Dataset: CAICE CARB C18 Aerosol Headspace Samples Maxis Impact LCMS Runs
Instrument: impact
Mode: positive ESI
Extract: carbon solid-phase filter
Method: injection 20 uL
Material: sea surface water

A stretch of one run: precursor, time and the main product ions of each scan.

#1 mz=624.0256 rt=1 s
622.0297 100; 540.0054 10; 477.9904 5; 558.0154 3; 624.0330 3;
393.9711 2; 475.9913 2; 331.9560 2; 455.9891 1; 415.9725 1;
413.9771 1; 541.0068 1

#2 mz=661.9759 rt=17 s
622.0229 100; 289.9470 10; 364.7205 10; 540.0649 10; 539.9940 9;
622.1252 9; 621.6695 8; 350.9575 8; 519.9415 8; 558.0310 7;
656.5898 7; 426.7706 6; 455.9807 6; 536.6093 6; 320.9400 5;
444.7348 5; 464.8683 5

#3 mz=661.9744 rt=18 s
622.0236 100; 540.0043 14; 478.9678 13; 304.9395 11; 366.8618 10;
455.9766 9; 290.0148 9; 478.0109 9; 356.8475 9; 518.7770 9;
254.9345 8; 622.1707 8; 280.8303 8; 517.7358 8; 254.8202 7;
291.3642 7; 158.9633 7; 525.8483 7

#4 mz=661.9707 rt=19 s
622.0275 100; 540.0062 15; 393.9677 13; 455.9893 12; 622.1213 12;
418.8288 10; 558.0174 9; 539.5341 9; 290.9333 8; 387.8346 7;
477.7502 7; 329.9549 7; 474.6606 7; 482.8228 7; 504.6130 6;
626.8420 6; 418.9283 6; 222.9127 6

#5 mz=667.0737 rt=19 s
622.0268 100; 623.0337 19; 540.0056 10; 558.0107 7; 624.0380 4;
413.9655 4; 573.8738 3; 622.1384 3; 621.8550 3; 269.9251 2;
477.9825 2; 476.0350 2; 477.7937 2; 478.0267 2; 478.9780 2;
218.8197 2; 611.9952 2; 331.9554 2

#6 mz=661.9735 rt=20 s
622.0277 100; 540.0104 20; 312.9786 12; 504.9526 11; 477.9720 11;
497.3627 10; 494.0379 9; 336.9411 9; 456.0236 9; 410.9407 9;
626.2249 9; 621.0406 8; 498.1391 8; 626.4232 8; 438.8629 8;
558.0106 8; 338.8931 7; 351.9607 7

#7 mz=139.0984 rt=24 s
121.0402 100; 93.0444 35; 122.0427 14; 111.8803 13; 137.0783 12;
94.0453 11; 55.9137 10; 122.9859 8; 120.8583 7

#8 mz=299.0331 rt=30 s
198.9931 100; 200.9923 40; 208.9898 34; 299.0335 24; 210.9860 21;
116.1184 9; 199.0279 9; 201.0247 8; 119.0598 8; 210.0043 7;
164.7977 7; 201.0529 6; 238.9352 6; 46.0047 6; 212.1822 5;
180.9807 5; 201.9986 4; 239.1166 4

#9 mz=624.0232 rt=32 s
622.0292 100; 540.0046 11; 477.9876 5; 558.0158 4; 393.9690 2;
331.9549 2; 415.9756 2; 475.9947 2; 455.9868 2; 541.0087 2;
413.9753 1; 289.9438 1; 245.9383 1

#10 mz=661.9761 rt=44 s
622.0250 100; 524.9141 15; 536.8030 15; 443.7627 14; 304.9674 13;
588.2679 13; 616.7316 13; 449.9165 12; 172.9967 12; 512.7979 11;
573.7737 11; 496.8079 11; 532.8023 11; 599.7824 10; 432.0162 10;
492.5979 10; 540.0381 10; 558.0150 10

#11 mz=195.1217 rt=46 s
131.0612 100; 104.0485 28; 105.0529 12; 132.0651 11; 73.9629 10;
84.8953 10; 104.0647 10; 138.0861 10; 98.9699 9; 132.9593 9;
132.9197 6; 133.0091 5

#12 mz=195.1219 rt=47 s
131.0609 100; 132.0627 46; 104.0483 18; 119.0594 12; 72.9420 12;
114.9511 10; 121.0246 10; 119.0377 9; 142.9560 9; 193.1662 9;
153.9787 9; 105.0517 9; 179.0700 8; 141.1808 7; 132.9629 7;
140.8931 6

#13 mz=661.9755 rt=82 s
622.0201 100; 373.2112 15; 562.9316 15; 478.9893 14; 356.9094 13;
356.9807 13; 526.7559 13; 415.9742 12; 512.1493 12; 486.0085 10;
477.7802 10; 583.6226 10; 494.8908 9; 488.8533 9; 558.0356 9;
330.9631 9; 238.0287 8; 470.9633 8

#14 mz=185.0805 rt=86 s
185.0840 100; 131.0583 56; 158.0707 26; 120.0726 11; 132.0613 10;
131.0349 9; 168.0520 9; 76.8902 8; 159.0811 8; 98.9599 7;
143.0558 7; 155.0414 5

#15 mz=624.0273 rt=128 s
622.0292 100; 540.0035 13; 477.9881 6; 558.0165 5; 455.9876 3;
624.0336 3; 393.9706 3; 475.9915 2; 415.9717 2; 413.9761 2;
331.9574 2; 541.0090 1; 125.9890 1

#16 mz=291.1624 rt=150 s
291.1635 100; 132.0679 65; 255.1495 31; 159.0912 27; 145.0793 22;
131.0620 21; 273.1606 19; 197.1100 15; 198.1162 14; 169.0757 14;
213.1366 14; 133.0734 11; 208.9099 11; 62.0532 10; 142.9869 10;
127.1154 9; 274.1722 9; 237.1346 9

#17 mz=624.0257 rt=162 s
622.0293 100; 540.0050 13; 558.0173 5; 477.9894 4; 393.9709 4;
475.9919 3; 455.9871 3; 415.9737 2; 624.0281 2; 541.0081 2;
413.9762 1; 331.9524 1; 269.9384 1; 289.9477 1; 353.9595 1

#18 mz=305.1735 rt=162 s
305.1760 100; 132.0675 19; 173.1060 16; 145.0775 15; 169.0751 13;
131.0715 9; 187.1229 7; 119.0569 7; 98.9739 7; 198.1057 6;
233.1182 6; 188.9116 5; 290.1504 5; 171.0876 5; 187.0875 5;
215.1174 5; 289.1472 5; 147.0844 5

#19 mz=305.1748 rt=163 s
305.1777 100; 289.1484 33; 145.0752 17; 248.1057 16; 173.1082 14;
132.0700 13; 211.0969 11; 236.1075 10; 146.0852 9; 159.0849 8;
235.0958 8; 272.1107 7; 291.1742 7; 215.1233 7; 48.0048 7;
187.1219 7; 247.1027 7; 201.1174 7

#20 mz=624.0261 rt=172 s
622.0291 100; 540.0036 14; 477.9895 6; 558.0153 4; 393.9708 4;
624.0339 3; 541.0072 3; 475.9932 3; 413.9765 3; 455.9881 2;
331.9537 2; 415.9741 2; 351.9625 1; 395.9641 1; 289.9451 1;
373.9650 1; 457.9854 1

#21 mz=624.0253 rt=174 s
622.0291 100; 540.0046 11; 558.0144 4; 477.9890 4; 393.9703 3;
455.9867 2; 624.0347 2; 475.9919 2; 331.9556 2; 541.0046 2;
415.9720 2; 413.9757 2; 351.9606 1; 478.9889 1; 289.9442 1;
254.9234 1

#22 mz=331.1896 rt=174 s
199.1238 100; 331.1931 75; 132.0693 33; 133.0750 27; 187.1244 24;
149.0647 20; 183.0919 17; 200.1269 13; 131.0611 11; 315.1566 10;
63.0346 10; 153.1852 9; 303.1611 9; 201.1344 8; 158.1021 8;
173.1068 8; 133.9561 8; 145.0750 8

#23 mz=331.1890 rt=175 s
199.1243 100; 331.1924 93; 132.0678 43; 184.1003 27; 200.1265 24;
145.0759 22; 149.0603 13; 222.0882 12; 109.8474 12; 223.1147 11;
131.0599 11; 201.1297 11; 133.1101 11; 105.0347 10; 295.1783 10;
291.1573 10; 312.1349 10; 133.0783 9

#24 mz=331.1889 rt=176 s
199.1235 100; 331.1924 39; 200.1250 35; 132.0672 24; 184.1053 13;
133.0788 12; 93.9741 9; 145.0754 9; 52.9719 7; 131.0624 7;
215.1160 7; 288.0340 7; 83.9726 7; 172.1005 7; 92.8727 6;
145.0991 6; 316.2094 6; 201.1372 6

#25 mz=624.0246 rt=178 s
622.0291 100; 540.0051 11; 477.9910 6; 393.9711 3; 475.9965 3;
558.0154 3; 455.9867 3; 413.9805 2; 331.9522 2; 415.9746 2;
351.9578 1; 269.9365 1; 333.9540 1; 541.0035 1

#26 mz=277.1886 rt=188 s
259.1850 100; 241.1699 39; 183.0892 29; 260.1891 27; 201.0498 25;
158.0846 22; 131.0634 21; 132.0675 21; 145.0748 18; 131.9472 17;
98.9937 16; 103.0610 15; 137.0576 15; 188.1206 14; 133.0688 13;
191.9769 13; 89.0024 13; 233.1008 13

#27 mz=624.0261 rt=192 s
622.0289 100; 540.0070 12; 558.0158 5; 477.9880 4; 475.9920 3;
393.9725 3; 413.9757 2; 455.9856 2; 624.0302 2; 331.9495 2;
415.9731 2; 541.0114 2; 457.9879 1; 373.9586 1; 478.9849 1

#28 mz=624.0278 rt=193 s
622.0295 100; 540.0045 10; 558.0161 4; 477.9911 4; 475.9930 3;
393.9708 3; 455.9876 3; 541.0082 2; 413.9778 2; 624.0301 2;
331.9555 2; 351.9615 1; 353.9579 1; 415.9719 1; 373.9640 1;
457.9855 1

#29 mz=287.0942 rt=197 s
242.0641 100; 243.0690 47; 215.0503 20; 244.0636 15; 52.9371 11;
210.0935 10; 234.1092 10; 132.9611 9; 197.0772 9; 197.0409 9;
106.0828 9; 178.0737 8; 198.0723 8; 217.1436 8; 226.0412 8;
241.0576 8; 255.7992 8; 254.0656 8

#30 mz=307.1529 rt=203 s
307.1570 100; 236.1058 64; 289.1449 43; 261.1152 17; 211.1002 15;
237.1095 14; 235.1024 13; 290.1495 11; 292.1330 11; 251.1220 9;
273.1101 9; 248.1072 8; 221.0855 8; 293.1390 7; 259.1022 6;
241.0574 6; 274.1206 5; 230.7411 5

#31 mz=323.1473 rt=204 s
236.1063 100; 235.0994 35; 250.1232 33; 323.1463 31; 221.0852 23;
308.1273 21; 234.0981 18; 303.1573 17; 321.1770 17; 251.1230 17;
237.1078 15; 248.1068 14; 127.0819 13; 249.1058 11; 305.1379 11;
211.1042 11; 233.0972 11; 159.0566 10

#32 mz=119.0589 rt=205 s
119.0592 100; 105.7247 12; 92.0505 9; 50.2785 9

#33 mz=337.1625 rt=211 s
236.1079 100; 337.1650 48; 235.1025 27; 237.1063 25; 335.1843 17;
247.0922 15; 276.1484 14; 104.9919 13; 319.1547 12; 309.0931 11;
305.1726 10; 238.1082 10; 245.1782 10; 211.0943 9; 242.9289 9;
175.0299 9; 176.0917 8; 197.0995 8

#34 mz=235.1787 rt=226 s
145.0771 100; 146.0838 38; 133.0666 25; 132.0699 22; 159.0921 22;
173.8795 17; 178.0153 17; 132.9542 13; 233.1822 13; 147.0869 13;
222.1091 12; 207.0890 12; 92.0450 11; 160.0987 11; 167.0594 11;
173.9687 10; 178.1135 10; 131.0807 9

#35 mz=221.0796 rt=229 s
221.0829 100; 194.0691 11; 204.0615 9; 100.0673 9; 182.0606 8;
207.1034 8; 195.0756 7; 166.0742 7; 145.1426 6; 117.0525 6;
141.0512 6; 167.0520 6; 219.0941 4

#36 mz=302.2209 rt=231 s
285.1975 100; 302.2241 45; 286.1992 38; 257.2036 31; 132.0706 14;
131.0636 7; 145.0761 6; 133.0762 5; 284.1960 5; 258.2034 5;
241.1719 4; 146.0854 4; 187.0740 4; 185.1157 3; 283.1750 3;
157.0813 3; 188.1637 3; 282.1821 3

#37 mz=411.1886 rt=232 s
411.1896 100; 131.0580 21; 395.1675 17; 393.1705 16; 394.1743 16;
250.9250 15; 153.0943 11; 408.2088 11; 341.1399 11; 237.1036 11;
159.0814 10; 211.1147 10; 236.1091 10; 240.0830 10; 173.1122 9;
212.0924 9; 368.1319 9; 197.0941 9

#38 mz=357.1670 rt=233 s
236.1068 100; 235.0985 32; 237.1120 19; 221.0811 15; 238.1158 7;
107.0486 7; 342.1510 5; 251.1271 5; 209.0951 5; 210.1068 4;
340.1490 3; 344.1594 3; 223.1238 3; 250.1131 3; 249.1148 2;
235.0260 2; 147.0845 2; 188.9282 2

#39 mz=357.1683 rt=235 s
236.1069 100; 357.1716 66; 235.0983 43; 237.1113 39; 209.0929 10;
221.0828 9; 342.1490 6; 250.1230 5; 234.0986 5; 107.0497 5;
249.1193 5; 196.0922 4; 295.1729 4; 210.1011 3; 179.7892 3;
234.9008 3; 222.0867 3; 251.1279 3

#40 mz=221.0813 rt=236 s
221.0833 100; 208.1013 24; 210.9902 20; 182.8605 17; 198.9856 17;
173.1067 15; 182.9869 14; 145.0788 13; 185.1154 13; 194.0740 12;
207.1060 12; 167.0670 11; 182.0896 11; 205.0650 11; 56.0760 11;
177.0402 11; 116.9877 10; 162.1178 7

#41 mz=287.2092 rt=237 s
287.2121 100; 271.1831 91; 248.1102 85; 159.0899 54; 243.1837 47;
247.0983 46; 235.0998 40; 145.0800 38; 242.0593 34; 249.1085 33;
146.0819 32; 274.1316 27; 119.0811 26; 121.1012 26; 267.2006 25;
139.1233 24; 181.1169 24; 244.0707 24

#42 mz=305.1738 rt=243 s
305.1773 100; 262.1202 48; 237.1094 25; 221.0995 20; 263.0936 20;
275.1264 17; 274.1415 16; 303.2614 16; 108.0870 16; 230.1252 15;
122.0967 15; 113.0726 14; 199.7885 14; 133.0665 14; 211.0999 14;
250.1598 13; 237.0788 13; 261.1184 13

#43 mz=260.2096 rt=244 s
133.0764 100; 163.0966 18; 128.1473 17; 159.0260 17; 145.0733 16;
243.1923 16; 177.0110 15; 98.9709 15; 131.8946 15; 154.1317 15;
91.0534 14; 98.9860 14; 244.1856 13; 134.0271 12; 174.1311 12;
132.0694 12; 134.0779 12; 212.1442 11

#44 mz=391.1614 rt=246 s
391.1657 100; 233.0825 32; 234.0909 17; 264.1605 15; 211.1086 14;
213.0952 14; 334.1618 14; 234.1425 14; 311.7239 13; 174.1259 13;
235.0970 13; 148.9860 12; 251.1420 12; 110.0287 12; 219.9389 12;
225.1088 12; 234.7362 12; 234.9800 12

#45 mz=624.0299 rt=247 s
622.0292 100; 540.0033 11; 477.9894 6; 558.0143 4; 393.9716 3;
624.0308 3; 413.9763 2; 475.9914 2; 541.0067 2; 455.9875 2;
415.9724 1; 331.9544 1; 395.9628 1

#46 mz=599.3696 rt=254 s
133.0866 100; 155.0985 41; 558.0128 40; 199.1286 39; 177.1132 36;
124.0837 35; 384.7706 28; 265.1617 23; 102.0686 20; 221.1290 20;
176.0995 20; 212.1124 20; 168.1018 19; 142.0943 19; 178.1285 19;
243.1489 19; 146.0997 18; 179.1259 18

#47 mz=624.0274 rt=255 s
622.0284 100; 540.0051 11; 558.0144 5; 393.9723 3; 477.9902 3;
475.9964 3; 413.9736 2; 624.0340 2; 455.9893 2; 331.9578 2;
351.9555 2; 541.0067 2; 415.9715 1; 291.9342 1; 457.9821 1

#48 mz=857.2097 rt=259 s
219.1757 100; 622.0258 20; 220.1797 15; 221.1749 3; 219.2371 2;
623.0396 2; 178.7803 2; 446.9694 2; 269.0049 2; 67.9521 2;
111.0554 2; 124.1666 2; 624.0292 2; 205.0679 1; 210.1593 1;
194.8670 1; 65.9572 1; 621.9559 1

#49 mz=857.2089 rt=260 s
219.1756 100; 622.0262 15; 220.1791 12; 203.1479 7; 630.8220 4;
395.8887 4; 411.9859 4; 507.8886 4; 587.7222 4; 475.9878 3;
158.9635 3; 175.1010 3; 665.7845 3; 768.0414 3; 698.8380 3;
747.9986 3; 540.7455 3; 763.6720 3

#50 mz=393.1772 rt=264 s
393.1805 100; 350.1251 33; 233.0792 17; 325.1363 16; 351.1267 14;
235.0978 10; 208.1002 9; 365.1426 9; 189.0975 9; 337.1366 9;
323.1707 8; 223.1266 8; 240.1814 8; 336.1086 8; 349.1201 8;
223.0939 7; 358.1807 7; 391.2357 7

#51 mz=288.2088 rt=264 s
248.1073 100; 247.0963 45; 274.1376 42; 235.0958 37; 246.1028 35;
271.2172 21; 132.0720 19; 245.7387 19; 263.1274 17; 248.0696 15;
256.1204 15; 220.1101 15; 286.0833 14; 146.0781 14; 169.1062 14;
269.1352 14; 273.0706 14; 275.1497 13

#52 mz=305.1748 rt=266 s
305.1751 100; 289.1354 23; 243.0746 15; 198.1115 14; 132.0341 13;
250.0879 13; 238.2040 13; 286.2368 13; 145.0757 12; 287.1372 12;
172.1193 12; 96.0793 11; 187.1040 11; 148.1185 11; 164.0530 11;
236.1155 11; 252.1580 11; 258.1485 11

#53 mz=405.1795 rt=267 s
362.1318 100; 364.1436 89; 388.1483 78; 400.2766 52; 363.1427 50;
351.1407 48; 133.0987 47; 283.2251 47; 403.2979 46; 365.1488 46;
300.1289 43; 366.1542 41; 133.0781 40; 167.0054 40; 190.0998 39;
161.1017 39; 288.0477 39; 292.2035 39

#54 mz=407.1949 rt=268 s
407.1988 100; 364.1473 25; 405.1985 13; 171.0929 9; 246.8904 9;
279.9949 8; 122.9840 8; 362.3552 8; 391.1743 8; 240.9216 7;
104.9902 7; 274.9997 7; 332.1674 7; 268.0956 7; 161.0184 7;
187.0034 7; 195.0752 7; 172.9891 7

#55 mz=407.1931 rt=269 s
407.1978 100; 405.1806 33; 364.1418 22; 186.9973 12; 390.1742 11;
298.1685 9; 362.2203 9; 145.0656 8; 275.7487 8; 362.1235 8;
186.1478 8; 133.0781 8; 104.9899 7; 182.0602 7; 243.1211 7;
377.1482 7; 149.0444 7; 347.8952 7

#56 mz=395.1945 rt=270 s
393.1819 100; 350.1288 57; 302.1428 35; 375.2198 19; 393.2275 18;
332.8765 17; 289.1465 17; 279.0706 17; 149.0226 16; 183.0919 14;
308.1534 14; 145.0776 14; 212.0054 14; 236.1015 13; 376.1560 12;
278.1578 12; 353.1482 12; 108.8659 12

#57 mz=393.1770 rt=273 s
393.1813 100; 350.1262 22; 323.1031 17; 391.1585 16; 143.0656 16;
297.8288 14; 201.1079 14; 142.9562 13; 351.1290 13; 374.1846 11;
350.1726 11; 125.0590 11; 377.1831 11; 378.1454 10; 275.1284 10;
305.2248 10; 329.1539 10; 338.1460 10

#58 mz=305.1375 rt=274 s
305.1419 100; 250.0855 54; 277.1084 25; 263.0988 20; 276.0992 19;
251.0919 17; 264.0988 11; 249.0833 7; 285.2367 7; 278.1068 6;
265.1022 6; 277.1478 5; 182.0710 5; 237.0744 5; 219.1810 5;
218.7730 4; 258.0080 4; 260.0905 4

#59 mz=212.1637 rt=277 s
184.0876 100; 194.0717 67; 167.0611 50; 195.0788 49; 210.0920 39;
143.0583 34; 193.0668 29; 194.1086 29; 155.0565 28; 183.0880 28;
170.0703 26; 144.0710 25; 152.1042 24; 168.0735 24; 149.1318 24;
170.0929 23; 195.1168 23; 196.0869 22

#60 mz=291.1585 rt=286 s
291.1628 100; 248.1059 49; 249.1085 21; 247.1042 16; 275.1371 15;
221.0820 13; 146.0878 9; 211.1002 7; 246.1318 7; 169.8752 7;
176.8605 7; 256.2065 7; 265.2220 7; 248.0479 6; 222.0884 6;
223.1060 6; 234.0914 6; 161.1017 6
